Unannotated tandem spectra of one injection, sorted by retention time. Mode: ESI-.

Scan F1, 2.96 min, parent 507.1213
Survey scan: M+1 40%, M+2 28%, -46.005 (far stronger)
mz <- c(74.8971, 89.0414, 178.1220, 194.9863, 281.0154, 282.9960, 339.0039, 371.0656, 416.9762, 444.4090, 445.0831, 461.1147)
intensity <- c(43, 556, 56, 49, 137, 84, 59, 999, 61, 52, 84, 84)

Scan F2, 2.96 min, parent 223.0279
mz <- c(74.9893, 93.0000, 149.0082, 206.9963, 223.0279)
intensity <- c(51, 30, 37, 23, 999)

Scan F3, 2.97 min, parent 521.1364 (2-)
mz <- c(59.0123, 89.0413, 149.0083, 266.9635, 268.9428, 281.0169, 282.9947, 340.9824, 342.9622, 371.0665, 398.9682, 415.0015, 431.0324, 433.0132, 449.0426, 505.0502)
intensity <- c(51, 444, 33, 43, 47, 34, 219, 999, 115, 111, 144, 262, 525, 32, 52, 95)

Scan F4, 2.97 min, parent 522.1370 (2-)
mz <- c(59.0123, 89.0414, 90.0404, 92.1529, 125.3202, 127.4367, 266.9638, 268.9416, 269.9435, 282.9949, 283.9951, 302.8046, 340.9824, 341.9832, 342.9628, 343.9612, 371.0651, 372.0674, 383.9799, 398.9715, 399.9711, 415.0010, 416.0018, 417.9829, 431.0320, 432.0328, 450.0442, 462.1175, 497.1298, 506.0544)
intensity <- c(88, 605, 42, 33, 35, 30, 36, 44, 43, 121, 142, 35, 567, 999, 60, 89, 31, 145, 31, 60, 230, 96, 263, 36, 82, 658, 95, 39, 30, 143)

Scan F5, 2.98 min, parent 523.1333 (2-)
mz <- c(59.0123, 89.0414, 90.0406, 91.0382, 149.0088, 270.9422, 282.9950, 283.9969, 284.9917, 340.9825, 341.9828, 342.9810, 343.9637, 344.9588, 360.9881, 373.0628, 399.9725, 400.9697, 415.0032, 416.0017, 416.9996, 431.0323, 432.0320, 433.0313, 451.0406, 463.1120, 507.0472)
intensity <- c(65, 625, 42, 49, 37, 34, 56, 37, 126, 368, 228, 999, 42, 98, 34, 103, 48, 169, 36, 40, 305, 85, 63, 561, 95, 32, 84)

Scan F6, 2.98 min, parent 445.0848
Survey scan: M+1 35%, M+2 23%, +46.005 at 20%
mz <- c(89.0414, 163.0607, 282.9960, 339.0026, 355.0350, 357.0127, 445.0847)
intensity <- c(999, 34, 117, 83, 453, 80, 423)

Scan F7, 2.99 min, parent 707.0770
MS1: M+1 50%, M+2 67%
mz <- c(200.2224, 231.9080, 489.9932, 490.9985)
intensity <- c(133, 134, 166, 999)

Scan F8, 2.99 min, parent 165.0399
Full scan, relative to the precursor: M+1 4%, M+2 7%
mz <- c(74.9893, 91.0206, 92.9999, 149.0084, 165.0399)
intensity <- c(72, 42, 54, 999, 166)

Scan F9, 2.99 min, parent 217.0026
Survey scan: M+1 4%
mz <- c(59.0124, 132.9813, 174.9918, 217.0033)
intensity <- c(999, 31, 344, 130)

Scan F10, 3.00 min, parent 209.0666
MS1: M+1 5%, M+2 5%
mz <- c(149.0084, 167.0193)
intensity <- c(999, 40)

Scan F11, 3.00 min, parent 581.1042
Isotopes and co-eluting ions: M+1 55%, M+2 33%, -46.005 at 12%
mz <- c(61.9165, 89.0414, 110.0828, 282.9945, 340.9827, 342.9595, 398.9698, 415.0013, 431.0340, 449.0440, 490.9998, 491.0731, 505.0536, 521.0836)
intensity <- c(39, 411, 41, 160, 816, 74, 121, 169, 285, 123, 366, 67, 58, 999)

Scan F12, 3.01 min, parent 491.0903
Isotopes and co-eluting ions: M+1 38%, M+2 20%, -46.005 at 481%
mz <- c(89.0414, 91.0834, 234.9301, 268.9433, 310.9909, 340.9832, 342.9620, 358.9940, 377.0053, 401.0420, 449.0427, 491.0910)
intensity <- c(101, 89, 103, 680, 97, 123, 808, 622, 328, 223, 999, 579)

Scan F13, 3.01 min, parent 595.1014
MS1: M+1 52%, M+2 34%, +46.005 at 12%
mz <- c(59.0883, 89.0414, 265.1464, 414.9995, 445.0828, 505.0500, 523.0598)
intensity <- c(66, 999, 76, 498, 154, 669, 103)

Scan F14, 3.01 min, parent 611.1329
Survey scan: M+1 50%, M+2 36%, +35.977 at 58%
mz <- c(89.0414, 119.0389, 149.0089, 282.9950, 340.9824, 342.9617, 398.9711, 415.0032, 431.0323, 449.0446, 461.4438, 493.3951, 498.7242, 505.0496, 521.0827, 521.1561)
intensity <- c(319, 31, 31, 117, 864, 106, 116, 168, 380, 69, 43, 38, 36, 73, 999, 63)

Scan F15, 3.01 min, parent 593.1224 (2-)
mz <- c(51.0144, 73.1885, 83.2106, 85.9796, 89.0414, 96.7112, 126.3349, 149.3177, 168.2267, 340.9818, 415.0032, 498.1973, 548.9929, 593.1207)
intensity <- c(47, 53, 59, 62, 999, 65, 61, 63, 62, 219, 107, 75, 76, 312)

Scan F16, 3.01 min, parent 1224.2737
mz <- c(89.0413, 91.8586, 92.0122, 132.8941, 338.0912, 340.9823, 341.9832, 343.7563, 431.0321, 449.0379, 521.0817, 522.0826, 529.4111, 539.0875, 651.4583)
intensity <- c(140, 53, 61, 72, 58, 442, 117, 62, 230, 63, 999, 679, 66, 62, 63)

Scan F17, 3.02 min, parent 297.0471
mz <- c(74.9892, 93.0001, 149.0084, 223.0276, 264.9846, 281.0157, 282.9952, 297.0471)
intensity <- c(24, 30, 675, 34, 455, 240, 69, 999)

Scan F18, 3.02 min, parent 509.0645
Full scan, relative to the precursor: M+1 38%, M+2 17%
mz <- c(55.0037, 56.9078, 58.9480, 80.9972, 89.0414, 135.8419, 203.9285, 229.1867, 268.9432, 313.8863, 342.9615, 353.8643, 358.9930, 365.1105, 377.0015, 449.0414)
intensity <- c(87, 82, 102, 90, 120, 120, 107, 96, 423, 112, 201, 96, 308, 96, 142, 999)

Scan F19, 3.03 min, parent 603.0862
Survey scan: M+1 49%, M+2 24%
mz <- c(59.9316, 89.0411, 201.0687, 286.7280, 340.9843, 431.0304, 521.0811, 543.0641)
intensity <- c(251, 499, 267, 308, 879, 419, 999, 333)

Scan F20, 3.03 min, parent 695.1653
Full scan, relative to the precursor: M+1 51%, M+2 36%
mz <- c(83.0236, 131.9321, 223.2237, 283.1547, 637.8797)
intensity <- c(999, 144, 137, 176, 154)

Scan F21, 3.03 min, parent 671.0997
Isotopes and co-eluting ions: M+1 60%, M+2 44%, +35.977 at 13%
mz <- c(490.9999)
intensity <- c(999)

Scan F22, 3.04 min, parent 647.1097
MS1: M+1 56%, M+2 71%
mz <- c(64.9848, 89.0417, 340.9832, 431.0317, 521.0826, 591.2523)
intensity <- c(63, 129, 372, 360, 999, 83)

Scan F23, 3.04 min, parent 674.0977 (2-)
mz <- c(61.9869, 92.1584, 96.9057, 161.5630, 392.4289, 492.0016, 492.9990, 493.9979)
intensity <- c(999, 37, 32, 31, 32, 128, 200, 431)

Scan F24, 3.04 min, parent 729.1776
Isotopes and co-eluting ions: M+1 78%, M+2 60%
mz <- c(91.0207, 149.0077, 165.0400, 223.0285, 399.4913, 492.4251)
intensity <- c(684, 337, 999, 620, 214, 247)

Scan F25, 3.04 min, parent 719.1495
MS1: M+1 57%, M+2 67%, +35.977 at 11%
mz <- c(99.1130, 321.9138, 349.8654, 354.8275, 510.4279, 516.7283, 536.0966)
intensity <- c(853, 987, 923, 981, 999, 927, 926)

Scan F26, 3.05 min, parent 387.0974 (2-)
mz <- c(74.9893, 91.0207, 92.9999, 149.0085, 165.0399)
intensity <- c(98, 40, 119, 999, 993)

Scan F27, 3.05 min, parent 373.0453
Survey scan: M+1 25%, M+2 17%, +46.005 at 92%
mz <- c(57.0548, 58.9424, 71.9704, 89.0413, 91.0207, 141.1564, 225.0077, 282.9952, 357.0140, 358.9933, 373.0461)
intensity <- c(115, 112, 132, 294, 999, 141, 255, 922, 688, 204, 492)

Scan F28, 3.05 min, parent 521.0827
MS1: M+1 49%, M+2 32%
mz <- c(89.0414, 282.9955, 340.9827, 342.9614, 398.9690, 415.0016, 431.0322, 449.0445, 505.0549, 521.0823)
intensity <- c(355, 146, 999, 87, 144, 210, 452, 51, 80, 685)

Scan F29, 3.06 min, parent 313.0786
mz <- c(74.9893, 91.0206, 92.9999)
intensity <- c(108, 999, 136)

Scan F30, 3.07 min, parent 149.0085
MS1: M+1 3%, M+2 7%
mz <- c(74.9893, 92.9998, 149.0084)
intensity <- c(72, 76, 999)

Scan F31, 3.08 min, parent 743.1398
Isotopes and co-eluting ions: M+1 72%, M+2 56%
mz <- c(55.9989, 56.0438, 89.0415, 291.8052, 490.9983, 511.4882, 557.1859, 563.0392, 565.0182, 580.7118, 653.0894)
intensity <- c(76, 73, 827, 122, 999, 100, 118, 187, 148, 99, 288)

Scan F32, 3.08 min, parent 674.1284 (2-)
mz <- c(52.6865, 54.5414, 61.9869, 63.5169, 81.8803, 93.0640, 96.2831, 121.7328, 155.1865, 221.5166, 254.4243, 285.0852, 331.8000, 369.3547, 490.9991, 491.9997, 492.9961, 493.9980, 535.1070)
intensity <- c(43, 53, 999, 48, 55, 56, 57, 63, 70, 57, 60, 56, 70, 58, 90, 274, 505, 840, 64)

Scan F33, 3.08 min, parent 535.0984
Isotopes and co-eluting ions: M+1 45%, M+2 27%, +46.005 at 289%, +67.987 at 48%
mz <- c(89.0413, 230.8543, 340.9893, 413.0660, 445.0839, 535.1005)
intensity <- c(999, 145, 168, 181, 218, 296)

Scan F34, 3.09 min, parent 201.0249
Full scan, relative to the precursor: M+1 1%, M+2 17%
mz <- c(59.0124, 157.0349, 159.0139, 201.0250)
intensity <- c(999, 50, 78, 144)

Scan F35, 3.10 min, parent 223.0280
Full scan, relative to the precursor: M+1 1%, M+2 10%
mz <- c(74.9893, 92.9998, 149.0089, 206.9968, 223.0279)
intensity <- c(47, 23, 35, 20, 999)

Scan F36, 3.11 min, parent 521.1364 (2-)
mz <- c(59.0124, 89.0414, 268.9433, 282.9951, 340.9828, 342.9631, 357.0130, 371.0671, 398.9710, 415.0017, 431.0325, 449.0425, 505.0504)
intensity <- c(49, 521, 47, 198, 999, 87, 30, 90, 147, 245, 464, 83, 72)

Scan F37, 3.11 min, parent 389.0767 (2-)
mz <- c(59.0124, 66.4580, 89.8882, 118.5601, 149.0082, 165.0391, 181.2335, 196.5119, 208.9760, 247.4239, 263.2731, 266.9646, 282.9959, 298.9758, 299.0269, 301.0056)
intensity <- c(569, 64, 61, 70, 164, 137, 66, 63, 370, 67, 79, 149, 680, 78, 999, 104)

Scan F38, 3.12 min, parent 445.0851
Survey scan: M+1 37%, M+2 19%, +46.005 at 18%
mz <- c(73.9557, 89.0413, 179.0874, 223.0288, 261.8974, 282.9955, 339.0001, 354.2247, 355.0352, 445.0860)
intensity <- c(64, 999, 82, 93, 82, 131, 116, 84, 609, 425)

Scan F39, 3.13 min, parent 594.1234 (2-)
mz <- c(50.2606, 54.5908, 64.3483, 67.8112, 75.3906, 89.0414, 95.5327, 96.4328, 107.6337, 142.8655, 154.4365, 452.8094, 485.1649, 594.1234)
intensity <- c(84, 76, 83, 79, 81, 999, 93, 102, 86, 84, 86, 107, 118, 364)

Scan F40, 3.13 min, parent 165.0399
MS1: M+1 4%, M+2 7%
mz <- c(74.9893, 91.0206, 92.9999, 149.0085, 165.0399)
intensity <- c(51, 44, 76, 999, 170)

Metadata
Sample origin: Homo sapiens
Acquired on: Thermo Scientific Q Exactive Orbitrap
Sample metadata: clinical group: secondary progressive multiple sclerosis; material: cerebrospinal fluid; treatment: intracerebroventricular transplantation of allogeneic neural stem cells; method: lipidomics negative mode; time: run-in start (before transplantation); time group: START
Dataset: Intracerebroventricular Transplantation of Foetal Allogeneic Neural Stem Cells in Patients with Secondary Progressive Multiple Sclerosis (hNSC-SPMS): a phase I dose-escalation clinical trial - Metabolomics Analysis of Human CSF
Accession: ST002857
